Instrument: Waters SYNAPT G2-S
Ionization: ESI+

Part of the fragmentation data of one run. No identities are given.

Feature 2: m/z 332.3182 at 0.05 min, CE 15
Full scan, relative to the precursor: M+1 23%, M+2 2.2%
<pre>
91.057/14
240.262/39
241.265/8
332.317/100
</pre>

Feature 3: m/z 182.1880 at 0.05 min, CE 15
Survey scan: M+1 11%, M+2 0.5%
<pre>
83.088/6
84.092/1
98.980/1
100.115/11
124.114/1
126.091/1
129.028/1
182.188/100
</pre>

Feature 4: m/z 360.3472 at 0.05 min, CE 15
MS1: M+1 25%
<pre>
91.057/13
268.292/41
269.294/8
360.347/100
</pre>

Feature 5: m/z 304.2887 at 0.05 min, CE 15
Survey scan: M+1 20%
<pre>
57.973/2
58.069/3
91.056/33
105.074/2
147.161/3
174.887/11
179.125/3
212.233/60
213.239/11
214.238/4
245.098/4
264.152/3
300.141/2
304.289/100
</pre>

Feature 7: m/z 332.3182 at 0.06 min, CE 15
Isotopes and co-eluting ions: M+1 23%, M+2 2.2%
<pre>
91.057/15
240.262/47
241.265/8
332.318/100
</pre>

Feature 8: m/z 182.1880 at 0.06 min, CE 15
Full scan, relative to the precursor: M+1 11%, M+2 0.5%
<pre>
83.089/16
100.114/14
126.958/1
156.152/2
182.188/100
</pre>

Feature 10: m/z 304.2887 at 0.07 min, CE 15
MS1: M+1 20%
<pre>
65.042/2
91.057/26
92.059/5
212.233/55
213.238/6
235.106/2
304.289/100
</pre>

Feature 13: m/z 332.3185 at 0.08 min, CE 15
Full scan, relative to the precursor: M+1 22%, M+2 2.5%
<pre>
91.056/14
92.060/1
240.262/38
241.266/8
332.318/100
</pre>

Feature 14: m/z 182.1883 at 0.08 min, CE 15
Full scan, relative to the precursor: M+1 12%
<pre>
55.057/2
83.088/2
83.091/2
98.976/1
100.115/11
100.965/1
101.120/1
126.961/1
137.866/1
165.099/1
174.855/1
182.187/100
</pre>

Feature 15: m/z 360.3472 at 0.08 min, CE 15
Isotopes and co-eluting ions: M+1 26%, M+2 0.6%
<pre>
91.057/18
268.292/33
269.295/5
360.347/100
</pre>

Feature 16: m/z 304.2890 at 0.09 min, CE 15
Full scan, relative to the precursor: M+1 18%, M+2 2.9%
<pre>
58.069/2
91.057/30
123.091/2
167.879/3
188.982/2
212.233/36
213.228/3
213.242/3
221.004/4
228.779/2
257.739/1
267.993/2
285.176/2
304.288/100
</pre>

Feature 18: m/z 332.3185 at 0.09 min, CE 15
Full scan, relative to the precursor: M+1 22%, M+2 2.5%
<pre>
91.057/16
92.060/2
240.262/44
241.265/7
332.318/100
</pre>

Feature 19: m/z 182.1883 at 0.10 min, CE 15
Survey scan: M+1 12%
<pre>
55.058/1
83.088/12
91.967/1
99.933/1
100.114/11
140.046/1
168.863/1
182.188/100
</pre>

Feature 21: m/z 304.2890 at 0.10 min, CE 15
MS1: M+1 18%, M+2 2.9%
<pre>
91.057/19
155.182/3
172.070/2
179.007/2
212.233/45
213.234/10
222.932/5
226.156/2
250.957/2
266.989/1
304.289/100
</pre>

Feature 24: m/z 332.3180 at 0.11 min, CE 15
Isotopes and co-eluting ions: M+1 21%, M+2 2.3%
<pre>
91.057/16
92.060/1
240.262/40
241.266/8
332.318/100
</pre>

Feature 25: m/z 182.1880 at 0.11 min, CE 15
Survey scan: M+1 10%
<pre>
83.088/15
84.092/1
100.115/21
101.118/2
101.952/1
118.127/1
124.087/1
166.106/1
170.024/1
182.187/100
</pre>

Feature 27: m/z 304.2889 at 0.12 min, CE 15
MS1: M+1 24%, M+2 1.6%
<pre>
91.057/39
92.059/11
138.069/2
147.088/3
212.234/74
213.238/6
304.288/100
</pre>

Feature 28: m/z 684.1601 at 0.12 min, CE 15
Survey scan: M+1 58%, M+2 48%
<pre>
147.066/33
207.028/44
221.077/22
266.991/33
281.042/23
341.004/100
342.004/46
355.054/49
356.056/21
400.963/18
429.066/86
430.070/30
431.067/27
684.154/44
</pre>

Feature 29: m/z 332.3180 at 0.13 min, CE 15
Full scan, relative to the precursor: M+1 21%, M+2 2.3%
<pre>
91.057/14
92.060/2
240.263/38
241.266/8
332.318/100
</pre>

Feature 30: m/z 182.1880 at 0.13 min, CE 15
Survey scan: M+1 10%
<pre>
55.060/2
83.088/9
93.070/1
96.084/2
100.114/22
101.118/3
101.953/1
102.970/1
143.033/1
155.137/1
168.065/1
182.187/100
</pre>

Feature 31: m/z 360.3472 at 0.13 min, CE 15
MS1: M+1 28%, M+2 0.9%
<pre>
91.057/13
92.060/2
268.291/32
269.294/7
270.299/1
360.347/100
</pre>

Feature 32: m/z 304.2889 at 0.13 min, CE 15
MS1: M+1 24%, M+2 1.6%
<pre>
65.043/1
91.057/25
119.075/3
179.197/1
180.166/1
212.233/32
213.235/6
213.240/3
247.073/1
250.963/3
265.021/1
280.163/1
284.952/4
304.288/100
</pre>

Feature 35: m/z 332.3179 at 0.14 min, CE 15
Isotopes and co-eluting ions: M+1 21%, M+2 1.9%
<pre>
91.057/14
92.061/2
240.262/38
241.265/7
332.318/100
</pre>

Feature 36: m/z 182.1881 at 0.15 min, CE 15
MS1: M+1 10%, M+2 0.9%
<pre>
55.019/1
55.059/1
77.946/1
83.090/2
92.003/1
98.072/1
98.096/1
100.115/19
139.922/1
182.188/100
</pre>

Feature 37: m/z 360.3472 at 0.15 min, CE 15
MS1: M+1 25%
<pre>
91.056/12
268.292/33
269.294/7
270.297/1
360.347/100
</pre>

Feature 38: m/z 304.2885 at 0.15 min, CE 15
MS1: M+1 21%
<pre>
58.068/2
91.057/23
93.067/1
98.100/1
212.233/33
213.232/8
213.238/6
234.187/3
241.299/1
254.955/1
256.944/2
264.223/2
266.991/1
304.288/100
</pre>

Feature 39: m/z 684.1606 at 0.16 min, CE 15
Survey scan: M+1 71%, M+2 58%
<pre>
73.050/9
207.028/33
208.029/9
221.078/26
266.989/14
281.042/27
341.003/100
342.001/40
343.001/27
355.055/40
429.066/60
430.069/24
431.066/11
684.161/45
</pre>

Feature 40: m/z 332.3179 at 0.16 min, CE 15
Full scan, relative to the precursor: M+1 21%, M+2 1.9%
<pre>
91.057/16
240.262/43
241.266/7
332.318/100
</pre>

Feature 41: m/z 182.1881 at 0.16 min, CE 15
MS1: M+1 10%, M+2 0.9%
<pre>
55.058/4
83.089/11
100.074/1
100.114/22
101.115/1
105.071/1
182.187/100
</pre>

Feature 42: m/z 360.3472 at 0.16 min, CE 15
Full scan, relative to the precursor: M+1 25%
<pre>
91.057/11
256.253/1
268.291/34
269.294/7
269.300/2
360.347/100
</pre>

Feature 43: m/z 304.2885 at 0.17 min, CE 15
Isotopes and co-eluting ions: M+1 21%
<pre>
77.975/3
91.058/34
92.059/4
212.234/68
213.235/14
236.731/2
304.289/100
</pre>

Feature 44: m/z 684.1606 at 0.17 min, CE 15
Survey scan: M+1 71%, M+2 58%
<pre>
147.065/14
207.029/16
221.080/27
266.991/12
281.041/14
341.004/100
342.003/33
355.054/38
356.054/10
400.967/13
429.069/46
430.070/15
431.065/14
684.157/28
</pre>

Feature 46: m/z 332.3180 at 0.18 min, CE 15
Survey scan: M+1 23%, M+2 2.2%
<pre>
91.057/14
92.060/1
240.262/36
241.265/6
332.317/100
</pre>

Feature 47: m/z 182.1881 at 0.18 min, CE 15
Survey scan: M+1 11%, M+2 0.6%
<pre>
83.088/4
88.952/2
100.114/22
100.974/1
104.110/2
182.188/100
</pre>

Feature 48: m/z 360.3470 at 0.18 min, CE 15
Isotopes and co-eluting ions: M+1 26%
<pre>
91.056/6
268.291/32
269.295/8
270.295/2
360.346/100
</pre>

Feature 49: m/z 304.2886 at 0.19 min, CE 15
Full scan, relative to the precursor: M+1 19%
<pre>
58.068/2
91.057/27
118.066/3
183.977/2
197.861/2
212.232/45
213.238/4
214.238/3
235.773/1
304.288/100
</pre>

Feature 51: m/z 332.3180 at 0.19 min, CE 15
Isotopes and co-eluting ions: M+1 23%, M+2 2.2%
<pre>
91.057/17
240.262/39
241.265/7
332.318/100
</pre>

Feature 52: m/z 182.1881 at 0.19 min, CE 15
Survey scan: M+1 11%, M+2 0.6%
<pre>
55.057/2
83.089/12
92.052/1
99.981/3
100.114/15
101.118/1
134.059/1
175.061/1
182.187/100
</pre>

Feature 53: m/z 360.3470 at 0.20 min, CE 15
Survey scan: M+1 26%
<pre>
91.057/11
92.061/2
268.292/33
269.295/4
307.022/1
360.347/100
</pre>

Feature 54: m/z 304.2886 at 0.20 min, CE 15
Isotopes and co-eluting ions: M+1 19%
<pre>
58.068/4
91.056/22
92.061/4
128.954/2
136.099/5
179.003/2
212.232/72
213.232/2
213.238/7
230.243/3
294.995/2
304.289/100
</pre>

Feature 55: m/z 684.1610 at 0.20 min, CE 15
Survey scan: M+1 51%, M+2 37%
<pre>
147.065/30
207.029/23
221.082/17
266.990/18
281.041/32
324.972/22
340.996/27
341.004/100
342.004/36
343.002/21
355.055/28
429.064/75
431.064/18
684.164/52
</pre>

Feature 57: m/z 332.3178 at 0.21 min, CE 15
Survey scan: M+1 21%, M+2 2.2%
<pre>
58.068/2
91.057/13
240.262/44
241.265/9
332.318/100
</pre>

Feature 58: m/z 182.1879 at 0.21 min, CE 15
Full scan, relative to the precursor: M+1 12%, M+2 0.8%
<pre>
55.059/1
83.089/18
84.091/1
90.859/1
100.113/6
100.116/7
101.116/2
102.958/1
152.061/1
164.211/1
165.065/3
165.108/1
167.069/3
182.188/100
</pre>

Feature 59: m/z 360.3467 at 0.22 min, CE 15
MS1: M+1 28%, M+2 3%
<pre>
91.057/9
268.292/39
269.295/8
360.347/100
</pre>

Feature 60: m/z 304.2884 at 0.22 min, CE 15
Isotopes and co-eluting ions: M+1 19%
<pre>
65.039/4
83.089/3
91.057/28
177.078/2
183.073/4
212.234/68
213.234/9
266.990/3
304.288/100
</pre>

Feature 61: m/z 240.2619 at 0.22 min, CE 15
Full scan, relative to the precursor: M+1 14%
<pre>
71.076/4
166.021/3
180.956/3
193.009/2
197.035/2
213.031/2
222.161/3
223.975/2
240.262/100
</pre>

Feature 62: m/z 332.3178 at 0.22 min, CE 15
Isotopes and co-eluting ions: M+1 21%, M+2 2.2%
<pre>
91.057/14
240.262/45
241.265/7
332.318/100
</pre>

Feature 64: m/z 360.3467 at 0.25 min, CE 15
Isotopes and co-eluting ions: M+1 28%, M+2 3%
<pre>
91.057/11
268.291/40
269.296/9
360.347/100
</pre>

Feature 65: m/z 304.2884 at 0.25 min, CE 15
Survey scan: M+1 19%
<pre>
65.042/3
91.057/30
109.076/2
144.185/2
175.095/2
212.232/50
213.235/10
214.242/2
219.051/2
260.095/2
266.992/3
304.289/100
</pre>

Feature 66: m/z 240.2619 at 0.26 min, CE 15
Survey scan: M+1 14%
<pre>
84.082/2
98.978/7
140.968/3
156.079/6
165.070/5
166.100/6
221.165/2
227.102/4
240.261/100
</pre>

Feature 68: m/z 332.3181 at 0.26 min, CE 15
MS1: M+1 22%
<pre>
91.057/16
240.262/47
241.265/9
242.270/1
332.317/100
</pre>

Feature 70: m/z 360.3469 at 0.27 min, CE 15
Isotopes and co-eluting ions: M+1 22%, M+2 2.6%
<pre>
91.057/9
268.292/43
269.295/7
270.296/1
360.348/100
</pre>

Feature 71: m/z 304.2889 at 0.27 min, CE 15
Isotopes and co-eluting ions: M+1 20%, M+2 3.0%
<pre>
91.057/22
92.060/1
178.958/2
212.232/48
213.237/4
230.245/2
265.010/2
277.078/2
304.289/100
</pre>

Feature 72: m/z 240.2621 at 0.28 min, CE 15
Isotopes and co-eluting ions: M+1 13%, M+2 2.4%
<pre>
58.070/8
71.075/3
84.083/14
98.987/4
128.107/3
144.060/3
185.070/2
192.995/3
197.103/4
226.116/3
240.264/100
</pre>

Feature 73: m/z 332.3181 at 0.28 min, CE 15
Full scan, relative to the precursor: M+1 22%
<pre>
91.057/16
240.262/37
241.266/9
332.318/100
</pre>

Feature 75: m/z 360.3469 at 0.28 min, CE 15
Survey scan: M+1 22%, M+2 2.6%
<pre>
91.057/7
268.291/34
269.295/9
270.299/2
274.977/1
360.347/100
</pre>

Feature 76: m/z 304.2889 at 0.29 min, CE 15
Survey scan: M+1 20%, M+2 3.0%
<pre>
72.085/3
91.057/25
92.060/4
111.934/1
131.073/2
136.109/3
212.233/44
213.237/5
215.132/1
250.982/2
266.967/2
304.288/100
</pre>

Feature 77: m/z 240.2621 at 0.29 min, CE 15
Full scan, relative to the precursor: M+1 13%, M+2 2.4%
<pre>
107.091/3
133.971/3
140.968/4
166.062/6
182.148/4
192.996/6
237.923/3
240.262/100
</pre>

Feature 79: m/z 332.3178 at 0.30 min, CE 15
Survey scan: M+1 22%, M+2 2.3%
<pre>
91.057/17
240.262/45
241.265/7
332.318/100
</pre>

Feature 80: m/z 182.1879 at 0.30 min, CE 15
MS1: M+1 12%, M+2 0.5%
<pre>
83.089/11
91.956/2
96.086/2
100.111/2
100.116/10
121.914/2
149.118/3
154.045/1
154.939/1
155.185/2
159.087/1
159.209/1
161.204/3
182.188/100
</pre>

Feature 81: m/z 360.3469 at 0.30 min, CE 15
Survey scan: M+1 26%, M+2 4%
<pre>
91.057/11
268.291/33
269.291/5
269.297/2
360.347/100
</pre>

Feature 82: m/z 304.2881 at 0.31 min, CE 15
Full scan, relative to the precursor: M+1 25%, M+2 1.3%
<pre>
62.065/2
91.056/22
92.059/2
112.113/3
212.233/51
213.190/2
213.235/2
227.808/2
246.080/2
277.050/2
280.149/2
290.205/2
304.288/100
</pre>

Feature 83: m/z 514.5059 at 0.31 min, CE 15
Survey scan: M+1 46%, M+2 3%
<pre>
212.234/2
240.261/20
241.264/2
268.287/2
268.294/2
356.842/2
398.734/2
422.451/32
423.452/10
424.456/2
431.501/2
440.149/2
455.516/2
514.506/100
</pre>

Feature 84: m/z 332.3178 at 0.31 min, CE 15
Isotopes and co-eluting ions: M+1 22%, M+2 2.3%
<pre>
91.057/15
240.262/40
241.266/7
332.317/100
</pre>

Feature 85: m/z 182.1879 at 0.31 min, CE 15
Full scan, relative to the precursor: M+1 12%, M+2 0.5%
<pre>
55.059/6
83.090/17
98.978/1
100.114/10
148.910/2
155.087/2
182.188/100
</pre>

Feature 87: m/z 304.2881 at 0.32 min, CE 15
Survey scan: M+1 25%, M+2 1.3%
<pre>
58.069/3
91.057/34
146.085/2
212.233/44
213.238/8
234.092/1
242.180/2
304.288/100
</pre>

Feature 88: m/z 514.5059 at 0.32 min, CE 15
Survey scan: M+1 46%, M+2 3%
<pre>
58.070/2
96.925/2
240.263/17
241.267/6
343.794/2
349.112/2
420.284/2
422.346/2
422.452/40
423.453/5
423.463/3
424.457/3
442.718/2
514.506/100
</pre>

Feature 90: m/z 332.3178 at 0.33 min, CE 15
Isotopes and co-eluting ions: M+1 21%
<pre>
91.057/15
92.059/2
240.262/45
241.265/5
332.318/100
</pre>

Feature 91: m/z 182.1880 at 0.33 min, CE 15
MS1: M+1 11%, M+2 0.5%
<pre>
83.089/17
98.965/1
99.136/1
100.114/17
101.118/2
137.107/1
148.014/3
170.093/2
182.188/100
</pre>

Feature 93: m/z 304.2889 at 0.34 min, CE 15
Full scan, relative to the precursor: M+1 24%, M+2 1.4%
<pre>
91.056/33
92.060/3
170.927/3
212.233/56
213.234/10
267.993/2
304.289/100
</pre>

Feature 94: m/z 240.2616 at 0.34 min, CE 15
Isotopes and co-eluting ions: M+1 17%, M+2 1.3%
<pre>
165.070/8
171.795/2
172.110/8
192.977/4
202.998/3
229.089/2
240.262/100
</pre>

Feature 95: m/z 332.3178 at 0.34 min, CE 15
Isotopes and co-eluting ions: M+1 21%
<pre>
91.057/14
92.061/1
240.262/40
241.265/7
332.318/100
</pre>

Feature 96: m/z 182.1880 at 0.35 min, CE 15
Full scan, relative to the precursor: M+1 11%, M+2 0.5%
<pre>
83.089/11
84.090/2
100.115/15
182.188/100
</pre>

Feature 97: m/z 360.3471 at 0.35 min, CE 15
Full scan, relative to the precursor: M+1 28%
<pre>
65.042/1
91.057/8
195.089/1
268.291/38
269.294/8
270.302/1
360.346/100
</pre>

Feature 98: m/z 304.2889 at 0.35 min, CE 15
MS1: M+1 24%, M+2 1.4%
<pre>
58.069/7
91.056/28
121.031/2
136.113/2
212.232/42
213.237/11
243.824/3
253.942/2
258.080/1
259.138/5
266.992/2
304.288/100
</pre>

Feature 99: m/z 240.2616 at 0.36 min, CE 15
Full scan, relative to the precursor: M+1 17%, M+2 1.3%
<pre>
58.068/2
98.974/3
167.014/2
180.175/2
206.989/3
223.739/2
227.973/1
240.262/100
</pre>

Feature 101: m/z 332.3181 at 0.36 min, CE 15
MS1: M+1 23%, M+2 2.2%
<pre>
91.057/14
92.060/1
240.262/35
241.264/7
332.317/100
</pre>

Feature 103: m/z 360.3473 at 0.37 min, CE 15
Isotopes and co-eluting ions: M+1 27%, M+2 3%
<pre>
91.057/10
92.059/1
268.292/25
269.293/9
270.302/2
282.154/1
318.244/1
360.347/100
</pre>

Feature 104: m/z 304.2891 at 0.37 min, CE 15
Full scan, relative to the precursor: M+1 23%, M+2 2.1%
<pre>
91.057/23
212.233/100
213.240/5
214.241/5
304.288/97
</pre>

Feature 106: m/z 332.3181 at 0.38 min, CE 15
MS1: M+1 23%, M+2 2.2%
<pre>
91.057/15
92.060/1
240.262/36
241.264/7
332.317/100
</pre>

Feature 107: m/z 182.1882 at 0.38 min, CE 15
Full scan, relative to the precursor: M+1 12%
<pre>
55.059/2
83.088/7
84.090/1
100.114/8
134.027/2
182.188/100
</pre>

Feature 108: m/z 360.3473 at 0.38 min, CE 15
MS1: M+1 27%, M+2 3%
<pre>
91.057/13
268.291/37
269.296/9
360.346/100
</pre>

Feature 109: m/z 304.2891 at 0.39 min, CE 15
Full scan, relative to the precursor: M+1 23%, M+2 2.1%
<pre>
91.056/18
122.981/1
150.062/1
179.114/2
179.128/1
179.156/2
212.233/46
213.237/4
222.928/2
304.288/100
</pre>

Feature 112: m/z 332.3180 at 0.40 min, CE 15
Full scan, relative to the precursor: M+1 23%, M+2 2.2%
<pre>
91.057/16
240.262/40
241.265/7
332.318/100
</pre>

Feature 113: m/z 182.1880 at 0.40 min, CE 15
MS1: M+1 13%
<pre>
55.059/4
83.089/12
98.976/1
100.114/12
100.118/2
101.121/3
148.117/1
163.046/1
182.187/100
</pre>

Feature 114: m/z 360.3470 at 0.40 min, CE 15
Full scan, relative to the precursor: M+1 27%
<pre>
91.057/12
268.291/36
269.294/6
269.300/5
360.347/100
</pre>

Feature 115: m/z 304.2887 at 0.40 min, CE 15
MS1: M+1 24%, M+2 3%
<pre>
65.043/3
91.057/31
181.940/2
212.200/4
212.233/56
213.225/4
213.231/5
213.242/4
214.243/2
246.977/2
248.980/2
304.289/100
</pre>

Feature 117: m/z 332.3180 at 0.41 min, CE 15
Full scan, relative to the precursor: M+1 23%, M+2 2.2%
<pre>
91.057/15
240.262/33
241.266/8
332.317/100
</pre>

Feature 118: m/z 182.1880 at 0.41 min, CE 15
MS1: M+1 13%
<pre>
83.000/1
83.089/13
83.093/6
98.978/1
100.115/7
101.110/2
101.117/1
107.063/2
109.075/2
124.965/1
134.992/1
141.099/1
150.042/2
182.188/100
</pre>

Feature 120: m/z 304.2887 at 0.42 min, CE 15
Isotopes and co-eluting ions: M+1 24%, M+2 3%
<pre>
91.057/25
92.060/4
212.171/1
212.233/30
213.232/2
213.237/2
214.048/2
230.242/1
240.915/2
248.195/1
265.017/1
277.125/1
296.156/2
304.288/100
</pre>

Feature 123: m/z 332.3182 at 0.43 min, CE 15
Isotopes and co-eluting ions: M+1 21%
<pre>
91.057/18
240.262/48
241.265/8
332.318/100
</pre>
